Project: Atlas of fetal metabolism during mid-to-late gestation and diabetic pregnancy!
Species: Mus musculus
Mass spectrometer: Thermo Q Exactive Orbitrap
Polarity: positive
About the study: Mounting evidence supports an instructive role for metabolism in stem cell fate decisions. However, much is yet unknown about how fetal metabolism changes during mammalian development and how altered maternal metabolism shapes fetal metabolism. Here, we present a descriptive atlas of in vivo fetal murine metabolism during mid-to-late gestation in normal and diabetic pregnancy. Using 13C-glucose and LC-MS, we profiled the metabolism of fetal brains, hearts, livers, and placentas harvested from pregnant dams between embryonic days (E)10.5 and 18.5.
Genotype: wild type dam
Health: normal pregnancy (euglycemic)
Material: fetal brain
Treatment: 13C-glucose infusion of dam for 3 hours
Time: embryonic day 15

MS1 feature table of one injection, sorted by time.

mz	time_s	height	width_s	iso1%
190.1185	402	1.5e4	16	-
174.1122	402	1.5e4	22	-
180.0441	402	1.4e4	13	-
241.1290	405	1.8e5	22	-
332.0746	405	1.5e5	19	-
350.1008	405	1.1e5	22	-
384.1488	405	9.4e4	29	-
228.1074	405	8.5e4	32	-
211.0881	405	8.2e4	19	-
176.1279	405	7.1e4	19	-
360.0619	405	4.1e4	19	-
230.1139	405	3.9e4	29	-
219.0972	405	3.8e4	28	-
277.0888	405	3.6e4	19	-
441.1536	405	3.3e4	19	-
422.1049	405	3.2e4	22	-
210.0969	405	3.0e4	22	-
174.0395	405	2.6e4	26	-
229.1114	405	2.5e4	19	-
371.0987	405	2.5e4	22	-
221.0419	405	2.5e4	16	-
375.1164	405	2.2e4	13	-
186.1234	405	1.5e4	19	-
212.1774	409	2.4e5	22	-
90.0554	409	2.3e5	22	-
406.1311	409	1.9e5	25	17
164.0291	409	1.2e5	22	-
193.0945	409	8.8e4	22	-
372.0827	409	5.7e4	19	-
260.1712	409	4.6e4	19	-
212.1083	409	4.5e4	32	-
212.0502	409	3.5e4	22	-
190.0819	409	3.5e4	16	-
302.1438	409	3.4e4	16	-
349.2915	409	2.9e4	16	-
172.1522	409	2.8e4	32	-
301.1423	409	2.3e4	19	-
245.1129	409	2.1e4	26	-
252.0473	409	2.1e4	16	-
178.0709	409	1.9e4	13	-
171.1721	409	1.5e4	19	-
233.0628	412	2.5e5	19	-
310.1124	412	2.2e5	22	12
358.1963	412	1.5e5	22	-
120.0841	412	1.3e5	19	-
205.1180	412	1.1e5	22	-
213.0939	412	1.1e5	38	-
235.0695	412	1.1e5	19	-
236.0727	412	1.1e5	22	-
234.0667	412	1.1e5	19	-
314.0838	412	9.0e4	19	-
181.0329	412	8.7e4	16	-
503.2072	412	8.2e4	19	-
174.0759	412	7.7e4	16	-
274.0913	412	7.0e4	22	-
237.0761	412	6.8e4	19	-
232.0424	412	6.6e4	22	-
292.1021	412	6.4e4	19	-
411.1599	412	4.8e4	13	-
213.0844	412	4.4e4	16	-
184.0638	412	4.3e4	13	-
346.1234	412	4.2e4	16	-
208.0635	412	4.2e4	19	-
249.0366	412	4.1e4	16	-
238.0793	412	3.5e4	13	-
187.1074	412	3.1e4	22	-
373.2069	412	3.1e4	13	-
123.0552	412	2.8e4	38	-
168.0685	412	2.5e4	35	-
193.1332	412	2.3e4	26	-
487.2783	412	2.3e4	13	-
186.1487	412	1.3e4	22	-
212.0140	415	2.1e5	32	-
290.1339	415	1.8e5	19	15
198.0426	415	1.4e5	19	-
332.0942	415	1.3e5	16	-
124.0871	415	1.2e5	66	-
239.1231	415	1.1e5	16	-
401.2134	415	1.0e5	22	-
396.1279	415	1.0e5	16	-
429.1704	415	9.1e4	16	-
380.1504	415	8.9e4	16	-
84.0449	415	8.2e4	19	-
188.1027	415	7.5e4	28	-
266.0831	415	6.2e4	13	-
176.0914	415	4.8e4	22	-
102.0275	415	4.6e4	13	-
212.1157	415	3.9e4	22	-
218.1494	415	3.9e4	13	-
195.0876	415	3.6e4	35	-
102.0444	415	3.4e4	13	-
332.1458	415	3.4e4	13	-
231.0970	415	2.3e4	22	-
349.0494	415	2.0e4	19	-
418.1097	415	2.0e4	13	-
124.0968	415	1.8e4	32	-
128.0707	415	1.7e4	25	-
120.0691	418	2.5e5	31	-
219.0471	418	2.0e5	16	-
212.1298	418	1.7e5	35	-
